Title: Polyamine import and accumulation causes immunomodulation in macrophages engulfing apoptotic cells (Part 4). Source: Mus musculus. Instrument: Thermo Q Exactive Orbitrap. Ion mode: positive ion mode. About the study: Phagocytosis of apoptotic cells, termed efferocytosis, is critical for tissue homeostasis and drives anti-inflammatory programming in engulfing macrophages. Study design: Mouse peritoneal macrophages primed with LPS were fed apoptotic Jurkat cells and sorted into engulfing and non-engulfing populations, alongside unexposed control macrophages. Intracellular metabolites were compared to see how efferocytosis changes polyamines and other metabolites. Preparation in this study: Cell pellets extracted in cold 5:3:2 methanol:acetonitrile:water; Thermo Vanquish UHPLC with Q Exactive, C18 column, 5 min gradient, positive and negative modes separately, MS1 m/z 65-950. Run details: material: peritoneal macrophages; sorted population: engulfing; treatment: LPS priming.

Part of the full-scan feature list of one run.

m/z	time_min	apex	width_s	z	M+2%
155.069	3.36	2.3e4	9	-	-
178.116	3.36	1.9e4	15	-	-
110.072	3.37	6.2e5	23	-	-
594.493	3.37	5.8e5	2	1	9
156.040	3.37	1.1e5	8	-	-
599.448	3.37	1.0e5	2	1	-
149.095	3.37	8.7e4	29	-	-
138.906	3.37	7.7e4	21	-	-
116.082	3.37	7.6e4	26	-	-
196.865	3.37	7.2e4	19	-	-
132.003	3.37	6.8e4	5	-	-
140.077	3.37	6.0e4	7	-	-
180.089	3.37	5.3e4	29	-	-
198.106	3.37	3.8e4	5	-	-
139.123	3.37	3.5e4	1	-	-
336.325	3.37	3.1e4	3	-	-
850.247	3.37	3.1e4	6	-	-
101.108	3.37	2.8e4	3	-	-
852.246	3.37	2.6e4	5	-	-
622.523	3.37	2.3e4	2	-	-
68.050	3.37	7.8e5	4	-	-
141.053	3.37	2.0e4	8	-	-
159.083	3.37	1.9e4	5	-	-
73.077	3.39	2.0e4	12	-	-
83.056	3.39	1.2e5	1	-	-
106.050	3.39	4.4e4	2	-	-
83.082	3.39	4.1e4	2	-	-
83.040	3.39	3.7e4	3	-	-
113.077	3.39	3.3e4	7	-	-
179.933	3.39	2.5e4	5	-	-
74.024	3.39	2.5e4	6	-	-
85.053	3.39	2.2e4	3	-	-
851.249	3.39	2.1e4	6	-	-
181.084	3.40	3.0e4	25	-	-
203.933	3.40	2.2e4	5	-	-
95.061	3.42	1.3e6	8	-	-
72.045	3.42	9.7e5	2	-	-
124.051	3.42	9.2e5	11	-	-
84.045	3.42	2.2e5	27	-	-
97.040	3.42	2.1e5	31	-	-
150.090	3.42	8.6e4	31	-	-
119.061	3.42	6.9e4	4	-	-
86.037	3.42	6.6e4	4	-	-
176.093	3.42	6.2e4	9	-	-
173.082	3.42	4.7e4	2	-	-
132.056	3.42	4.7e4	6	-	-
134.045	3.42	4.1e4	6	-	-
122.059	3.42	4.1e4	3	-	-
155.101	3.42	2.9e4	3	-	-
104.050	3.42	2.5e4	2	-	-
133.076	3.42	2.5e4	9	-	-
207.087	3.42	2.5e4	31	-	-
166.080	3.42	2.4e4	12	-	-
189.077	3.42	2.1e4	2	-	-
192.088	3.42	2.1e4	2	-	-
106.053	3.42	2.1e4	3	-	-
97.076	3.43	7.5e5	14	1	-
84.058	3.43	5.6e5	9	1	-
87.056	3.43	3.2e5	31	-	-
154.061	3.43	2.6e5	30	-	-
82.053	3.43	2.4e5	8	-	-
103.051	3.43	2.2e5	32	-	-
100.051	3.43	1.6e5	8	-	-
133.061	3.43	1.2e5	31	-	-
73.072	3.43	1.1e5	13	-	-
88.040	3.43	9.4e4	27	-	-
198.087	3.43	9.4e4	7	-	-
140.076	3.43	7.8e4	9	-	-
113.075	3.43	6.4e4	15	-	-
145.061	3.43	6.3e4	12	-	-
182.092	3.43	6.2e4	8	-	-
102.066	3.43	5.9e4	6	-	-
99.019	3.43	5.7e4	4	-	-
142.097	3.43	4.8e4	2	-	-
99.059	3.43	4.5e4	3	-	-
89.035	3.43	2.5e4	10	-	-
171.076	3.43	2.3e4	5	-	-
86.024	3.43	2.1e4	3	-	-
143.064	3.43	1.9e4	4	-	-
109.064	3.43	3.5e4	31	-	-
94.066	3.43	3.1e4	13	-	-
234.169	3.44	2.0e4	4	-	-
108.081	3.44	1.8e4	9	-	-
385.177	3.45	2.9e4	10	-	-
103.956	3.45	2.0e4	11	-	-
114.103	3.46	2.3e4	9	-	-
182.985	3.46	1.2e5	1	-	-
125.095	3.46	7.3e4	7	-	-
102.092	3.46	6.3e4	31	-	-
67.030	3.46	3.4e4	5	-	-
114.079	3.46	2.7e4	2	-	-
150.085	3.46	2.4e4	6	-	-
209.103	3.46	2.3e4	3	-	-
121.059	3.46	1.9e4	10	-	-
708.509	3.47	3.7e4	11	-	-
130.097	3.47	3.1e4	3	-	-
97.053	3.47	2.5e4	16	-	-
686.436	3.47	2.2e4	10	-	-
140.045	3.48	1.8e5	3	-	-
172.071	3.48	1.0e5	11	-	-
